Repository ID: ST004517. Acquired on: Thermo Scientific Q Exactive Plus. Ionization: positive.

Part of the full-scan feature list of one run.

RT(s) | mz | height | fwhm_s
607 | 463.049 | 2.1e6 | 4
607 | 444.743 | 2.1e6 | 5
607 | 436.230 | 1.0e6 | 5
607 | 664.392 | 9.7e5 | 6
607 | 458.542 | 9.5e5 | 4
607 | 576.346 | 7.8e5 | 6
607 | 448.940 | 6.0e5 | 5
608 | 888.479 | 1.0e6 | 4
609 | 601.037 | 2.7e6 | 6
609 | 701.429 | 1.8e6 | 4
609 | 467.955 | 1.6e6 | 4
609 | 462.279 | 1.2e6 | 3
609 | 589.686 | 1.1e6 | 5
609 | 595.362 | 1.1e6 | 6
609 | 520.238 | 9.5e5 | 4
609 | 692.916 | 8.9e5 | 3
609 | 584.011 | 8.5e5 | 5
609 | 456.604 | 7.2e5 | 3
609 | 447.273 | 4.7e5 | 4
609 | 473.805 | 4.1e6 | 4
609 | 474.056 | 3.9e6 | 4
609 | 495.296 | 1.5e6 | 4
609 | 461.035 | 1.4e6 | 4
609 | 608.702 | 1.4e6 | 4
609 | 461.286 | 1.3e6 | 4
609 | 456.778 | 1.3e6 | 4
609 | 457.029 | 1.2e6 | 4
609 | 474.557 | 9.0e5 | 4
609 | 333.181 | 8.6e5 | 4
609 | 663.338 | 4.4e5 | 4
610 | 244.146 | 2.3e6 | 3
610 | 614.377 | 2.1e6 | 4
610 | 620.053 | 2.0e6 | 4
610 | 469.799 | 1.5e6 | 4
610 | 465.292 | 1.3e6 | 4
610 | 469.548 | 1.3e6 | 4
610 | 276.159 | 1.1e6 | 5
610 | 465.542 | 1.1e6 | 4
610 | 591.021 | 7.4e5 | 7
610 | 487.283 | 5.4e5 | 3
611 | 463.615 | 8.0e5 | 6
611 | 686.405 | 6.6e5 | 6
612 | 256.146 | 2.8e6 | 3
612 | 615.713 | 2.4e6 | 6
612 | 604.362 | 8.6e5 | 5
612 | 610.037 | 8.5e5 | 6
612 | 598.687 | 6.4e5 | 5
612 | 466.544 | 5.0e5 | 6
612 | 511.283 | 4.8e5 | 3
613 | 466.756 | 2.4e6 | 5
613 | 480.805 | 1.6e6 | 4
613 | 482.630 | 1.5e6 | 4
613 | 458.243 | 1.2e6 | 5
613 | 485.563 | 1.0e6 | 4
613 | 932.505 | 5.6e5 | 4
613 | 640.403 | 3.3e6 | 4
613 | 629.052 | 1.9e6 | 4
613 | 472.041 | 1.8e6 | 4
613 | 472.293 | 1.8e6 | 4
613 | 467.785 | 1.7e6 | 4
613 | 634.728 | 1.7e6 | 4
613 | 480.555 | 1.6e6 | 4
613 | 476.298 | 1.5e6 | 4
613 | 476.549 | 1.5e6 | 4
613 | 305.186 | 1.4e6 | 5
613 | 468.036 | 1.4e6 | 4
613 | 623.377 | 1.3e6 | 4
613 | 431.243 | 1.3e6 | 6
613 | 476.955 | 1.2e6 | 4
613 | 723.442 | 1.2e6 | 4
613 | 471.280 | 9.3e5 | 4
613 | 180.102 | 8.3e5 | 5
613 | 422.730 | 6.7e5 | 6
613 | 714.929 | 4.5e5 | 4
613 | 472.794 | 4.4e5 | 5
614 | 605.696 | 6.4e5 | 6
614 | 376.233 | 4.7e5 | 4
615 | 630.388 | 2.0e6 | 6
615 | 517.309 | 1.3e6 | 4
615 | 478.290 | 1.1e6 | 6
615 | 119.085 | 7.8e5 | 5
615 | 460.246 | 5.2e5 | 9
616 | 478.791 | 1.6e6 | 4
616 | 477.551 | 8.4e5 | 6
616 | 624.713 | 6.8e5 | 6
616 | 619.037 | 6.5e5 | 5
616 | 613.363 | 6.0e5 | 6
616 | 708.418 | 4.5e5 | 6
617 | 655.079 | 2.6e6 | 4
617 | 491.561 | 1.9e6 | 4
617 | 497.306 | 1.8e6 | 4
617 | 491.812 | 1.8e6 | 4
617 | 487.305 | 1.8e6 | 4
617 | 483.299 | 1.8e6 | 4
617 | 483.048 | 1.8e6 | 4
617 | 479.042 | 1.8e6 | 4
617 | 487.555 | 1.6e6 | 4
617 | 643.728 | 1.3e6 | 4
617 | 649.404 | 1.3e6 | 4
617 | 244.146 | 1.2e6 | 4
617 | 496.570 | 1.1e6 | 4
617 | 638.053 | 1.0e6 | 4
617 | 745.455 | 9.4e5 | 4
617 | 492.314 | 4.5e5 | 3
617 | 491.630 | 1.4e6 | 4
617 | 467.336 | 9.5e5 | 4
617 | 485.955 | 9.4e5 | 4
617 | 564.265 | 8.1e5 | 4
617 | 620.372 | 5.8e5 | 6
618 | 488.770 | 2.7e6 | 5
618 | 645.063 | 1.4e6 | 6
618 | 480.256 | 1.3e6 | 5
618 | 639.388 | 5.7e5 | 6
618 | 633.713 | 5.1e5 | 5
618 | 479.793 | 4.8e5 | 6
618 | 976.531 | 4.5e5 | 4
618 | 475.537 | 4.5e5 | 5
619 | 502.819 | 2.3e6 | 4
619 | 669.755 | 2.2e6 | 4
619 | 502.568 | 2.1e6 | 4
619 | 494.055 | 2.1e6 | 4
619 | 494.306 | 1.9e6 | 4
619 | 489.798 | 1.8e6 | 4
619 | 498.562 | 1.8e6 | 4
619 | 490.049 | 1.8e6 | 4
619 | 507.577 | 1.6e6 | 4
619 | 453.257 | 1.5e6 | 6
619 | 488.557 | 1.3e6 | 6
619 | 658.404 | 1.0e6 | 4
619 | 664.079 | 9.7e5 | 4
619 | 652.728 | 8.9e5 | 3
619 | 488.808 | 8.1e5 | 6
619 | 387.253 | 8.0e5 | 4
619 | 444.743 | 6.6e5 | 6
619 | 382.280 | 6.2e5 | 10
619 | 484.050 | 5.2e5 | 6
619 | 494.807 | 4.7e5 | 4
619 | 499.063 | 4.5e5 | 4
620 | 498.311 | 1.8e6 | 4
620 | 492.966 | 1.2e6 | 6
620 | 452.312 | 7.2e5 | 4
620 | 635.047 | 5.8e5 | 6
621 | 511.982 | 1.6e6 | 4
621 | 506.306 | 1.2e6 | 3
621 | 539.322 | 1.1e6 | 4
621 | 500.631 | 8.7e5 | 4
621 | 767.468 | 7.1e5 | 4
621 | 482.259 | 6.5e5 | 9
621 | 499.313 | 1.6e6 | 6
621 | 659.739 | 1.1e6 | 6
621 | 495.056 | 5.7e5 | 6
621 | 486.543 | 4.9e5 | 6
621 | 490.800 | 4.8e5 | 6
621 | 482.287 | 4.7e5 | 6
621 | 491.051 | 4.4e5 | 6
622 | 513.825 | 2.4e6 | 3
622 | 509.318 | 2.3e6 | 3
622 | 505.312 | 2.2e6 | 3
622 | 513.574 | 2.2e6 | 4
622 | 500.804 | 2.2e6 | 3
622 | 501.055 | 2.2e6 | 3
622 | 505.061 | 2.1e6 | 4
622 | 509.569 | 2.0e6 | 3
622 | 684.430 | 1.5e6 | 3
622 | 499.564 | 1.5e6 | 6
622 | 518.583 | 1.5e6 | 3
622 | 678.755 | 8.6e5 | 3
622 | 673.079 | 7.4e5 | 4
622 | 667.403 | 5.9e5 | 3
622 | 505.813 | 5.8e5 | 3
622 | 514.327 | 5.6e5 | 3
622 | 510.070 | 5.6e5 | 3
622 | 501.557 | 5.5e5 | 3
622 | 518.834 | 5.5e5 | 3
622 | 495.307 | 4.6e5 | 6
622 | 648.388 | 4.5e5 | 5
623 | 510.783 | 2.2e6 | 5
624 | 502.269 | 1.3e6 | 4
624 | 507.641 | 1.2e6 | 6
624 | 501.966 | 4.6e5 | 4
625 | 510.570 | 2.2e6 | 5
625 | 510.319 | 2.2e6 | 5
625 | 526.657 | 1.7e6 | 3
625 | 520.981 | 1.3e6 | 4
625 | 515.306 | 9.4e5 | 4
625 | 674.414 | 9.2e5 | 6
625 | 475.771 | 7.4e5 | 6
625 | 506.314 | 7.1e5 | 3
625 | 502.057 | 6.7e5 | 5
625 | 608.291 | 6.6e5 | 4
625 | 789.481 | 6.5e5 | 3
625 | 506.063 | 6.5e5 | 6
625 | 525.333 | 6.4e5 | 3
625 | 497.550 | 5.4e5 | 5
625 | 353.247 | 5.3e5 | 4
625 | 501.807 | 5.0e5 | 6
625 | 511.072 | 4.9e5 | 6
625 | 493.293 | 4.6e5 | 5
625 | 497.801 | 4.6e5 | 5
625 | 521.650 | 4.4e5 | 4
